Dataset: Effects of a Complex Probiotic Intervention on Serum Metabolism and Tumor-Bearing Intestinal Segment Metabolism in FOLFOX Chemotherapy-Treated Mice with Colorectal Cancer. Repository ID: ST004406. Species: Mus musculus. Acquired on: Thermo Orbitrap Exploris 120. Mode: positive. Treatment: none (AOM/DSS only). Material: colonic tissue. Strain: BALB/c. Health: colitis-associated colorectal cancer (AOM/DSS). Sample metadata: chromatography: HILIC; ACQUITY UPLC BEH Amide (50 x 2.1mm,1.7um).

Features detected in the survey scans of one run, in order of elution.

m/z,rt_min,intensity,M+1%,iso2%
906.074,2.84,1.5e5,-,-
835.578,2.84,1.5e5,-,-
306.994,2.84,1.3e5,-,-
645.555,2.84,1.2e5,-,-
227.223,2.84,1.1e5,-,-
127.123,2.85,1.8e6,7,-
398.020,2.85,1.6e6,29,29
398.033,2.85,1.5e6,8,-
314.032,2.85,1.3e6,-,-
539.021,2.85,9.3e5,14,25
102.037,2.85,7.5e5,-,-
274.165,2.85,6.4e5,-,-
160.097,2.85,5.9e5,-,-
656.044,2.85,2.7e5,64,-
291.016,2.85,2.6e5,-,-
304.198,2.85,2.3e5,-,-
593.535,2.85,2.0e5,50,-
468.516,2.85,1.5e5,-,-
792.047,2.85,1.4e5,-,-
168.065,2.85,1.3e5,-,-
460.527,2.85,1.3e5,-,-
531.024,2.85,1.2e5,-,-
189.018,2.86,1.7e6,-,-
204.995,2.86,1.6e6,-,-
273.006,2.86,7.0e5,-,-
288.983,2.86,6.3e5,-,-
314.136,2.86,3.6e5,-,-
189.179,2.86,3.2e5,-,-
276.101,2.86,2.6e5,-,-
191.015,2.86,2.4e5,-,-
111.091,2.86,2.0e5,-,-
795.054,2.86,2.0e5,-,-
190.018,2.86,1.9e5,-,-
811.027,2.86,1.8e5,-,-
92.016,2.86,1.5e5,-,-
185.139,2.86,1.5e5,-,-
406.009,2.86,1.4e5,-,-
160.181,2.86,1.3e5,-,-
186.043,2.86,1.2e5,-,-
148.004,2.87,1.1e6,-,-
686.010,2.87,2.2e5,-,-
670.033,2.87,2.0e5,-,-
202.107,2.87,1.7e5,-,-
273.019,2.87,1.5e5,-,-
561.000,2.87,1.1e5,-,-
545.015,2.87,1.1e5,-,-
104.071,2.88,1.7e6,-,-
112.087,2.88,9.7e5,6,-
493.130,2.88,8.0e5,-,-
243.101,2.88,6.4e5,-,-
265.070,2.88,5.6e5,16,20
143.118,2.88,3.8e5,-,-
420.002,2.88,3.2e5,-,-
420.016,2.88,3.0e5,-,-
200.077,2.88,2.5e5,-,-
435.975,2.88,2.4e5,-,-
390.085,2.88,1.6e5,-,-
325.161,2.88,1.5e5,-,-
241.103,2.88,1.5e5,-,-
159.028,2.88,1.3e5,-,-
545.028,2.88,1.3e5,-,-
119.083,2.88,1.1e5,-,-
185.046,2.88,1.1e5,-,-
421.997,2.88,9.9e4,-,-
70.065,2.89,9.7e5,-,-
310.965,2.89,4.3e5,-,-
200.175,2.89,2.6e5,-,-
219.097,2.89,2.3e5,-,-
295.000,2.89,1.9e5,-,-
233.113,2.89,1.6e5,-,-
130.159,2.89,1.3e5,-,-
435.990,2.89,1.3e5,-,-
120.135,2.89,1.3e5,-,-
290.134,2.89,1.1e5,-,-
278.117,2.90,8.1e5,-,-
294.988,2.90,3.0e5,-,-
222.059,2.90,2.1e5,-,-
287.052,2.90,1.9e5,-,-
326.939,2.90,1.8e5,-,-
457.958,2.90,1.4e5,-,-
143.995,2.90,1.4e5,-,-
441.982,2.90,1.0e5,-,-
169.986,2.91,1.0e6,-,-
185.960,2.91,6.0e5,-,-
274.187,2.91,4.9e5,-,-
229.994,2.91,4.1e5,-,-
332.956,2.91,2.1e5,-,-
201.934,2.91,2.1e5,-,-
316.982,2.91,1.8e5,-,-
223.031,2.91,1.4e5,-,-
395.941,2.91,1.3e5,-,-
392.966,2.91,1.1e5,-,-
119.118,2.93,1.9e6,6,-
162.112,2.93,6.9e5,-,-
106.086,2.93,4.4e5,-,-
180.978,2.93,3.5e5,-,-
245.972,2.93,3.2e5,-,-
182.081,2.93,3.0e5,-,-
101.107,2.93,2.9e5,-,-
316.187,2.93,1.6e5,-,-
327.972,2.93,1.5e5,-,-
311.997,2.93,1.2e5,-,-
304.997,2.93,1.1e5,-,-
184.003,2.94,5.5e5,-,-
309.138,2.94,5.4e5,17,-
168.025,2.94,5.1e5,-,-
141.066,2.94,4.8e5,-,-
164.109,2.94,4.4e5,-,-
274.274,2.94,4.1e5,-,-
98.071,2.94,3.5e5,-,-
180.102,2.94,2.0e5,-,-
206.027,2.94,1.8e5,-,-
223.041,2.94,1.7e5,-,-
174.112,2.94,1.7e5,-,-
87.066,2.94,1.5e5,-,-
165.001,2.94,1.5e5,-,-
140.093,2.94,1.3e5,-,-
222.005,2.94,1.2e5,-,-
142.976,2.94,1.1e5,-,-
318.191,2.95,3.4e5,-,-
247.004,2.95,3.2e5,-,-
240.003,2.95,2.3e5,-,-
165.047,2.95,2.1e5,-,-
107.967,2.95,1.9e5,-,-
265.052,2.95,1.9e5,-,-
168.052,2.95,1.8e5,-,-
123.040,2.95,1.3e5,-,-
139.018,2.95,1.1e5,-,-
246.145,2.96,1.8e6,-,-
206.077,2.96,3.9e5,-,-
100.112,2.96,3.8e5,-,-
284.100,2.96,2.9e5,-,-
161.128,2.96,2.6e5,-,-
200.103,2.96,2.1e5,-,-
225.072,2.96,2.0e5,-,-
307.044,2.96,1.8e5,-,-
167.055,2.96,1.7e5,-,-
134.117,2.96,1.6e5,-,-
496.421,2.96,1.2e5,-,-
146.980,2.96,9.8e4,-,-
226.105,2.97,1.8e6,-,-
85.030,2.97,1.4e6,-,-
145.049,2.97,1.4e6,-,-
214.039,2.97,1.3e6,-,-
130.086,2.97,1.3e6,-,-
198.061,2.97,1.2e6,-,-
85.028,2.97,9.0e5,-,-
239.087,2.97,8.6e5,-,-
144.102,2.97,6.4e5,-,-
274.049,2.97,5.1e5,-,-
216.072,2.97,4.6e5,-,-
255.065,2.97,4.0e5,-,-
258.040,2.97,3.4e5,-,-
237.181,2.97,2.7e5,-,-
102.088,2.97,1.7e5,-,-
245.124,2.98,6.4e5,-,-
262.978,2.98,3.4e5,-,-
323.039,2.98,2.8e5,-,-
123.941,2.98,2.4e5,-,-
179.118,2.98,2.0e5,-,-
329.032,2.98,1.8e5,-,-
200.005,2.98,1.4e5,-,-
174.123,3.00,5.4e5,-,-
75.055,3.00,4.4e5,-,-
120.110,3.00,2.4e5,-,-
120.096,3.01,4.2e5,-,-
334.864,3.01,1.3e5,-,-
191.982,3.02,1.9e6,-,-
294.929,3.02,1.8e6,8,14
196.952,3.02,4.7e5,-,-
120.108,3.02,4.4e5,-,-
183.005,3.02,3.0e5,-,-
193.981,3.02,2.8e5,-,-
396.790,3.02,2.4e5,-,-
313.899,3.02,2.0e5,-,-
677.650,3.02,1.7e5,-,-
432.841,3.02,1.4e5,-,-
418.862,3.02,1.2e5,-,-
380.925,3.02,1.1e5,-,-
119.118,3.03,1.6e6,6,-
140.047,3.03,1.5e6,-,-
392.906,3.03,1.0e6,12,24
139.914,3.03,9.7e5,7,-
474.906,3.03,7.2e5,25,42
274.910,3.03,6.1e5,-,-
140.936,3.03,4.8e5,-,-
490.883,3.03,4.3e5,-,-
318.918,3.03,4.1e5,-,-
350.896,3.03,3.9e5,-,-
668.734,3.03,3.7e5,-,-
454.832,3.03,3.2e5,-,-
237.892,3.03,3.1e5,-,-
193.998,3.03,3.1e5,-,-
220.941,3.03,3.1e5,-,-
112.896,3.03,3.0e5,-,-
277.826,3.03,2.9e5,-,-
612.818,3.03,2.7e5,-,-
193.961,3.03,2.3e5,-,-
772.652,3.03,2.3e5,-,-
289.959,3.03,2.1e5,-,-
416.865,3.03,2.1e5,-,-
312.902,3.03,2.1e5,-,-
614.815,3.03,1.9e5,-,-
411.877,3.03,1.7e5,-,-
244.077,3.03,1.7e5,-,-
334.918,3.03,1.6e5,-,-
189.967,3.03,1.4e5,-,-
276.908,3.03,1.4e5,-,-
254.161,3.03,1.4e5,-,-
710.794,3.03,1.3e5,-,-
237.979,3.03,1.3e5,-,-
475.760,3.03,1.2e5,-,-
488.808,3.03,1.0e5,-,-
180.871,3.04,1.7e6,-,-
528.848,3.04,1.6e6,-,-
156.042,3.04,1.3e6,-,-
472.785,3.04,1.2e6,10,41
274.852,3.04,1.1e6,-,-
428.795,3.04,1.1e6,-,-
472.805,3.04,1.1e6,-,-
474.764,3.04,9.7e5,-,-
336.890,3.04,9.5e5,-,-
192.906,3.04,9.2e5,-,-
374.808,3.04,8.3e5,-,-
238.913,3.04,7.8e5,-,-
486.837,3.04,7.5e5,-,-
628.801,3.04,7.4e5,-,-
530.826,3.04,7.0e5,-,-
414.897,3.04,6.8e5,-,-
630.779,3.04,6.8e5,-,-
568.783,3.04,6.8e5,-,-
632.761,3.04,6.2e5,-,-
532.804,3.04,5.4e5,-,-
636.718,3.04,5.2e5,16,-
634.738,3.04,4.9e5,-,-
334.875,3.04,4.4e5,-,-
570.758,3.04,4.3e5,-,-
476.763,3.04,4.3e5,-,-
356.855,3.04,4.2e5,-,-
166.950,3.04,4.2e5,-,-
670.713,3.04,4.1e5,-,-
120.966,3.04,4.1e5,-,-
674.675,3.04,4.0e5,23,-
672.697,3.04,3.9e5,-,-
510.741,3.04,3.9e5,-,-
536.763,3.04,3.8e5,-,-
572.738,3.04,3.7e5,-,-
138.919,3.04,3.5e5,-,-
534.784,3.04,3.5e5,-,-
770.673,3.04,3.2e5,-,-
246.156,3.04,3.1e5,-,-
388.860,3.04,3.0e5,-,-
276.850,3.04,3.0e5,-,-
122.924,3.04,2.9e5,-,-
376.806,3.04,2.9e5,-,-
574.718,3.04,2.7e5,-,-
572.882,3.04,2.7e5,39,61
608.718,3.04,2.7e5,-,-
526.773,3.04,2.6e5,-,-
512.720,3.04,2.3e5,-,-
194.905,3.04,2.1e5,-,-
514.841,3.04,2.1e5,-,-
336.852,3.04,2.1e5,-,-
98.926,3.04,2.0e5,-,-
550.676,3.04,2.0e5,-,-
810.613,3.04,1.9e5,-,-
416.761,3.04,1.9e5,-,-
375.803,3.04,1.9e5,-,-
334.814,3.04,1.9e5,-,-
468.731,3.04,1.8e5,-,-
874.591,3.04,1.8e5,-,-
293.858,3.04,1.7e5,-,-
612.674,3.04,1.7e5,-,-
492.881,3.04,1.4e5,-,-
734.699,3.04,1.3e5,-,-
152.022,3.04,1.3e5,-,-
431.770,3.04,1.2e5,-,-
836.632,3.04,1.2e5,-,-
331.209,3.04,1.1e5,-,-
712.631,3.04,1.1e5,-,-
208.013,3.04,1.1e5,-,-
538.765,3.04,1.1e5,-,-
436.808,3.04,1.1e5,-,-
227.175,3.04,1.1e5,-,-
410.879,3.04,1.0e5,-,-
352.894,3.04,1.0e5,-,-
516.838,3.04,1.0e5,-,-
321.131,3.04,1.0e5,-,-
236.838,3.04,1.0e5,-,-
816.567,3.04,9.8e4,-,-
77.928,3.04,9.8e4,-,-
370.754,3.05,1.9e6,-,-
476.744,3.05,1.2e6,-,-
414.743,3.05,1.2e6,-,-
376.788,3.05,9.9e5,-,-
372.752,3.05,8.4e5,-,-
276.831,3.05,8.2e5,-,-
640.698,3.05,6.6e5,26,26
676.653,3.05,6.0e5,-,-
478.742,3.05,5.5e5,-,-
514.699,3.05,5.4e5,-,-
416.742,3.05,4.9e5,-,-
678.653,3.05,4.3e5,27,29
318.783,3.05,4.2e5,-,-
578.698,3.05,4.0e5,-,-
378.786,3.05,3.7e5,-,-
452.699,3.05,3.5e5,-,-
222.823,3.05,3.1e5,-,-
338.832,3.05,2.8e5,-,-
538.743,3.05,2.7e5,-,-
516.698,3.05,2.6e5,-,-
774.631,3.05,2.6e5,44,-
838.611,3.05,2.5e5,-,-
278.829,3.05,2.5e5,-,-
876.571,3.05,2.3e5,54,89
182.888,3.05,2.3e5,-,-
454.698,3.05,2.3e5,-,-
438.788,3.05,2.1e5,-,-
614.652,3.05,2.0e5,42,60
736.676,3.05,1.9e5,-,-
840.611,3.05,1.6e5,-,-
79.990,3.05,1.5e5,-,-
814.571,3.05,1.4e5,-,-
540.741,3.05,1.4e5,-,-
714.611,3.05,1.4e5,-,-
812.589,3.05,1.4e5,-,-
480.740,3.05,1.2e5,-,-
86.909,3.06,1.3e6,-,-
638.699,3.06,1.2e6,-,-
576.699,3.06,6.8e5,-,-
776.612,3.06,3.0e5,49,78
738.654,3.06,2.9e5,28,71
338.076,3.06,2.5e5,-,-
277.105,3.06,1.4e5,-,-
224.821,3.06,1.3e5,-,-
374.750,3.06,1.2e5,-,-
580.696,3.06,1.0e5,-,-
716.610,3.06,1.0e5,-,-
373.133,3.07,7.9e5,20,-
255.145,3.07,6.4e5,-,-
120.096,3.07,4.2e5,-,-
87.066,3.07,2.1e5,-,-
174.112,3.07,1.6e5,-,-
322.187,3.07,1.5e5,-,-
160.181,3.07,1.3e5,-,-
660.680,3.07,1.2e5,-,-
233.078,3.07,1.1e5,-,-
418.740,3.07,1.0e5,-,-
284.064,3.08,9.2e5,-,-
174.123,3.08,7.3e5,-,-
156.149,3.10,5.0e5,-,-
267.137,3.10,1.7e5,-,-
141.066,3.10,1.4e5,-,-
227.139,3.10,1.3e5,-,-
118.086,3.11,1.8e6,6,-
161.092,3.11,9.6e5,-,-
127.123,3.11,7.2e5,-,-
127.050,3.11,4.7e5,-,-
145.108,3.11,3.3e5,-,-
262.165,3.11,1.9e5,-,-
101.071,3.11,1.7e5,-,-
232.001,3.11,1.7e5,-,-
88.087,3.11,1.6e5,-,-
245.124,3.11,1.1e5,-,-
145.097,3.11,9.9e4,-,-
333.793,3.12,5.1e5,-,-
191.102,3.12,4.9e5,-,-
415.738,3.12,4.9e5,-,-
286.105,3.12,4.0e5,-,-
354.780,3.12,3.6e5,-,-
477.739,3.12,3.0e5,-,-
300.811,3.12,2.6e5,-,-
417.736,3.12,2.3e5,-,-
335.791,3.12,2.0e5,-,-
577.695,3.12,1.8e5,-,-
622.726,3.12,1.8e5,-,-
560.726,3.12,1.4e5,-,-
229.155,3.12,1.2e5,-,-
356.778,3.12,1.1e5,-,-
515.695,3.12,1.1e5,-,-
498.726,3.12,1.1e5,-,-
436.726,3.12,1.0e5,-,-
298.813,3.13,9.3e5,-,-
306.048,3.13,3.9e5,-,-
377.783,3.13,2.3e5,-,-
398.769,3.13,1.9e5,-,-
479.737,3.13,1.5e5,-,-
215.223,3.13,1.1e5,-,-
460.769,3.13,1.1e5,-,-
623.721,3.13,1.0e5,-,-
218.138,3.14,1.3e6,11,-
114.031,3.14,4.6e5,-,-
274.151,3.14,1.7e5,-,-
159.194,3.15,1.2e6,-,-
123.088,3.15,9.6e5,-,-
195.881,3.15,4.8e5,-,-
129.138,3.15,1.5e5,-,-
77.073,3.15,1.2e5,-,-
83.120,3.16,6.0e5,-,-
85.135,3.16,5.5e5,-,-
